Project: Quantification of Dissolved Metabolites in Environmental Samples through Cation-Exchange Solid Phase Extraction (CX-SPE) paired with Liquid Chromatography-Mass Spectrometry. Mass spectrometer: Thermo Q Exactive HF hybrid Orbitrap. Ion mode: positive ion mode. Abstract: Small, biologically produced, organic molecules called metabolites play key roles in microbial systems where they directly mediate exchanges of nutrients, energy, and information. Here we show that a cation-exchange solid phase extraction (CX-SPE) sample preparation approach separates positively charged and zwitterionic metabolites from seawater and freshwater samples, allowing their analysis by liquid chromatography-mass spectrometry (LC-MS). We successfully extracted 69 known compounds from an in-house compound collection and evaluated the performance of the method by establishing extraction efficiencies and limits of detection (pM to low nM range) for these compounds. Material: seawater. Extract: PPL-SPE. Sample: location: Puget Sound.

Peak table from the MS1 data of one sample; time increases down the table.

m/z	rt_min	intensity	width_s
384.166	8.89	2.2e4	20
107.071	8.89	2.1e4	10
148.112	8.89	1.9e4	13
504.124	8.91	2.9e4	14
250.129	8.91	2.8e4	12
313.143	8.91	2.3e4	13
142.123	8.91	2.3e4	27
153.066	8.91	2.0e4	15
180.160	8.91	2.0e4	21
239.102	8.91	2.0e4	8
374.181	8.91	1.9e4	5
166.086	8.92	5.0e4	21
370.186	8.92	2.0e4	7
315.158	8.94	5.2e4	24
154.050	8.94	3.8e4	23
121.029	8.94	2.6e4	35
108.081	8.94	2.5e4	7
613.245	8.94	2.4e4	11
308.010	8.94	2.4e4	15
101.035	8.94	2.2e4	8
469.705	8.94	2.1e4	6
220.133	8.94	2.0e4	18
369.101	8.94	1.9e4	7
288.203	8.95	5.9e4	21
209.154	8.95	2.0e4	10
351.991	8.97	5.5e4	33
109.102	8.97	2.8e4	24
182.129	8.97	2.3e4	9
368.600	8.99	2.6e4	17
289.176	8.99	2.2e4	27
285.183	8.99	2.2e4	15
380.172	8.99	2.1e4	17
105.045	9.00	1.1e5	6
349.994	9.00	8.4e4	28
398.180	9.00	2.5e4	14
161.096	9.00	2.0e4	16
267.107	9.00	2.0e4	6
155.087	9.02	2.0e5	39
289.089	9.02	4.1e4	6
409.950	9.02	4.1e4	21
138.055	9.02	2.5e4	35
85.051	9.02	2.1e4	14
161.092	9.02	2.1e4	14
467.909	9.02	2.0e4	16
284.134	9.03	1.4e5	7
158.081	9.03	3.1e4	53
407.050	9.03	2.6e4	23
325.161	9.03	2.1e4	5
257.153	9.05	1.3e5	25
336.326	9.05	3.3e4	62
133.063	9.05	2.9e4	25
216.124	9.05	2.8e4	17
123.081	9.05	2.7e4	31
222.113	9.05	2.0e4	11
67.030	9.05	1.8e4	18
407.953	9.06	4.6e4	26
118.117	9.06	4.2e4	41
252.137	9.06	2.6e4	28
505.222	9.06	2.5e4	7
410.182	9.06	2.4e4	14
438.178	9.06	2.3e4	10
107.049	9.06	2.3e4	36
128.071	9.06	2.2e4	23
150.112	9.06	2.0e4	14
140.057	9.06	2.0e4	18
266.102	9.06	1.9e4	16
154.086	9.08	3.5e4	22
163.075	9.08	3.5e4	99
172.108	9.08	2.7e4	6
312.144	9.08	2.7e4	37
400.160	9.08	2.7e4	46
354.051	9.08	2.4e4	17
370.149	9.08	2.3e4	6
183.101	9.08	2.2e4	12
225.123	9.08	2.1e4	7
428.191	9.08	1.9e4	8
313.143	9.08	1.9e4	7
127.073	9.09	1.4e5	25
294.032	9.09	1.1e5	35
384.221	9.09	4.0e4	76
227.139	9.09	3.3e4	7
165.091	9.09	2.9e4	7
293.039	9.09	2.7e4	25
224.092	9.09	2.6e4	58
288.144	9.09	2.2e4	26
353.134	9.09	2.2e4	7
172.097	9.09	2.0e4	11
282.134	9.09	1.9e4	8
198.149	9.11	3.0e4	25
187.144	9.11	2.5e4	38
353.207	9.11	2.2e4	33
402.176	9.11	2.2e4	7
412.160	9.11	2.0e4	6
212.258	9.13	4.4e4	18
372.165	9.13	2.7e4	25
211.867	9.13	2.6e4	12
137.096	9.13	1.8e4	4
148.097	9.14	2.9e4	53
113.035	9.14	2.9e4	8
251.985	9.14	2.5e4	26
